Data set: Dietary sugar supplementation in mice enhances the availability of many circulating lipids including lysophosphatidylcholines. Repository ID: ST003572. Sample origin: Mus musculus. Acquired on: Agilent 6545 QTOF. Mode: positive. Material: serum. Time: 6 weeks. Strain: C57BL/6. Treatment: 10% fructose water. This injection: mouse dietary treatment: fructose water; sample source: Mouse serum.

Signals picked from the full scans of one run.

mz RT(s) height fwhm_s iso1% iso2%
980.3 1350 1.4e3 4 - -
981.3 1350 1.4e3 5 95 -
515.4 1350 3.7e2 3 - -
736.7 1350 3.7e2 3 - -
284.3 1350 3.0e2 4 - -
1007.3 1351 8.3e2 5 97 -
721.6 1351 4.9e2 6 - -
319.2 1351 3.8e2 3 - -
708.6 1351 3.0e2 5 - -
295.2 1351 1.5e3 6 25 -
788.7 1351 1.2e3 4 57 -
687.6 1351 1.1e3 6 47 -
968.8 1351 3.8e2 4 - -
950.7 1351 3.8e2 7 - -
1019.8 1351 3.5e2 6 - -
820.6 1351 2.8e2 2 - -
709.6 1352 1.2e3 6 - -
1026.9 1352 9.0e2 7 75 -
277.2 1352 8.8e2 7 - -
970.8 1352 5.3e2 6 - -
735.6 1352 4.3e2 4 - -
963.7 1352 1.3e3 8 66 -
707.6 1352 4.8e2 7 - -
711.6 1352 4.0e2 2 - -
792.6 1352 3.0e2 4 - -
515.4 1353 3.6e2 7 - -
892.7 1356 1.5e3 16 62 -
897.7 1356 1.1e3 7 72 -
283.3 1356 7.7e2 19 - -
866.7 1357 7.2e2 10 65 -
529.5 1357 3.1e2 3 - -
871.7 1358 6.0e2 8 59 -
689.6 1358 3.4e2 11 - -
936.8 1359 2.9e2 4 - -
908.6 1359 2.7e2 3 - -
962.8 1360 5.9e2 16 66 -
383.3 1360 8.2e2 6 - -
989.7 1361 1.7e3 8 63 -
1053.9 1361 9.2e2 7 - -
283.3 1361 9.0e2 6 - -
996.8 1361 7.4e2 8 - -
991.7 1361 5.5e2 8 - -
1009.8 1361 3.4e2 5 - -
1052.9 1362 1.4e3 7 - -
1054.9 1362 3.8e2 5 - -
1058.7 1363 3.1e2 3 - -
487.4 1364 3.3e2 9 - -
283.3 1364 7.0e2 9 - -
766.7 1365 7.3e2 2 - -
1003.9 1365 5.1e2 14 - -
939.7 1366 6.4e2 8 73 -
733.6 1366 5.5e2 4 - -
704.5 1366 5.4e2 138 - -
776.7 1366 4.4e2 9 70 -
766.7 1367 9.7e2 4 56 -
687.6 1367 5.6e2 6 - -
963.8 1367 3.8e2 7 - -
1002.8 1368 6.3e2 14 - -
792.6 1368 3.3e2 6 - -
730.6 1368 5.4e2 12 - -
764.7 1368 3.8e2 6 - -
800.7 1369 6.4e2 7 72 -
735.6 1369 5.6e2 9 - -
952.6 1370 2.9e2 6 - -
731.6 1370 3.3e2 4 - -
952.7 1371 5.2e2 7 - -
1017.7 1371 4.6e2 6 - -
736.6 1371 3.9e2 9 - -
1078.9 1372 6.5e2 5 - -
766.7 1372 3.6e2 6 - -
1052.9 1372 3.5e2 4 77 -
1055.3 1372 1.2e3 5 96 -
1054.3 1372 1.0e3 5 - -
1082.3 1373 8.1e2 5 98 -
1081.3 1373 6.4e2 6 - -
1021.8 1373 6.0e2 6 75 -
1079.9 1373 5.3e2 5 - -
1007.7 1373 2.7e2 3 - -
283.3 1374 7.6e2 2 - -
842.7 1374 5.6e2 13 55 -
1002.8 1374 3.4e2 3 - -
948.8 1374 3.1e2 2 - -
965.7 1375 1.4e3 11 61 -
515.4 1375 5.9e2 10 - -
760.5 1375 5.2e2 172 - -
1034.7 1375 3.4e2 7 - -
847.7 1375 2.8e2 4 - -
985.8 1376 3.8e2 4 78 -
812.6 1376 3.7e2 4 - -
938.8 1376 8.2e2 13 77 -
283.3 1376 7.3e2 2 - -
429.4 1376 3.1e2 5 - -
864.5 1376 2.6e2 7 - -
663.5 1377 2.9e2 10 - -
873.7 1378 9.2e2 12 64 -
482.4 1378 2.5e2 5 - -
961.8 1378 2.5e2 3 - -
706.6 1379 9.0e2 9 - -
283.3 1379 8.0e2 2 - -
767.6 1379 4.5e2 7 - -
980.7 1379 3.4e2 3 - -
849.6 1379 3.3e2 5 - -
818.7 1379 8.7e2 12 47 -
711.6 1379 7.8e2 10 55 -
367.3 1379 6.5e2 5 - -
915.7 1379 5.6e2 7 79 -
745.8 1379 4.4e2 5 - -
776.7 1380 1.6e3 5 - -
978.8 1380 1.6e3 4 67 -
283.3 1380 6.4e2 3 - -
935.8 1380 3.1e2 2 - -
707.6 1381 5.6e2 9 - -
932.8 1381 4.8e2 18 - -
1001.8 1381 4.0e2 5 - -
928.7 1381 3.0e2 4 - -
778.7 1381 3.9e2 9 - -
914.8 1382 9.7e2 11 - -
762.6 1382 6.6e2 10 - -
850.7 1382 6.2e2 10 - -
792.7 1382 5.0e2 12 - -
716.4 1382 4.3e2 56 - -
515.4 1382 5.6e2 10 - -
846.7 1382 4.7e2 10 - -
888.8 1382 4.1e2 10 - -
1043.9 1382 3.5e2 4 - -
1066.9 1382 3.3e2 4 - -
722.6 1383 7.1e2 2 - -
1010.7 1383 3.0e2 5 - -
1054.9 1383 1.6e3 5 69 -
849.7 1383 6.9e2 9 - -
763.6 1383 3.5e2 9 - -
845.7 1384 1.4e3 10 - -
777.7 1384 1.1e3 9 - -
996.8 1384 9.0e2 2 - -
736.7 1384 3.8e2 4 - -
961.8 1384 2.7e2 5 - -
790.7 1384 6.0e2 10 78 -
967.8 1384 5.1e2 4 - -
993.7 1384 4.6e2 14 - -
929.8 1384 3.2e2 6 - -
936.6 1384 3.0e2 10 - -
722.6 1385 1.3e3 2 69 -
915.8 1385 7.4e2 9 - -
529.4 1385 3.3e2 12 - -
984.7 1385 3.2e2 11 - -
891.7 1385 3.1e2 8 - -
788.5 1385 3.0e2 3 - -
877.7 1385 5.7e2 14 - -
284.3 1385 3.4e2 21 - -
952.8 1385 3.1e2 7 - -
889.8 1385 2.6e2 4 - -
980.8 1386 8.7e2 3 - -
928.8 1386 3.8e2 4 - -
924.8 1386 4.9e2 5 - -
908.6 1386 2.9e2 4 - -
954.8 1387 1.3e3 6 69 -
880.7 1387 9.0e2 5 56 -
873.8 1387 3.7e2 11 - -
440.4 1387 3.8e2 13 - -
985.7 1387 3.3e2 3 - -
962.8 1387 3.2e2 4 - -
908.7 1388 7.4e2 3 - -
941.7 1388 1.2e3 6 81 -
1010.7 1388 6.4e2 7 62 -
917.7 1388 3.6e2 3 - -
1023.8 1388 2.9e2 4 - -
996.8 1389 5.6e2 12 - -
976.8 1389 4.8e2 9 - -
983.7 1389 4.0e2 8 - -
1019.8 1389 5.1e2 7 - -
954.8 1390 1.3e3 10 - -
1129.3 1390 1.1e3 4 89 -
1128.3 1390 9.0e2 5 - -
909.8 1390 6.2e2 8 - -
1156.3 1390 6.1e2 5 98 -
1155.3 1390 5.0e2 5 - -
934.8 1390 4.3e2 3 83 -
956.9 1390 3.2e2 13 - -
968.7 1392 7.7e2 7 51 -
754.7 1392 4.5e2 6 - -
700.5 1392 3.3e2 2 - -
1002.8 1392 3.2e2 3 - -
974.8 1393 1.2e3 7 - -
766.7 1393 8.8e2 3 72 -
744.6 1393 4.5e2 2 - -
1036.7 1393 3.8e2 6 - -
987.8 1393 3.0e2 2 - -
687.6 1393 4.5e2 6 - -
876.7 1394 1.2e3 4 - -
283.3 1394 8.0e2 9 - -
682.6 1394 7.7e2 6 52 -
770.7 1394 6.7e2 5 - -
700.6 1394 5.8e2 2 - -
928.8 1394 4.3e2 6 - -
1009.7 1394 3.9e2 7 - -
672.4 1394 3.3e2 3 - -
988.8 1394 2.9e2 4 - -
858.8 1395 7.2e2 5 60 -
369.4 1395 1.7e3 9 - -
765.6 1395 3.7e2 2 - -
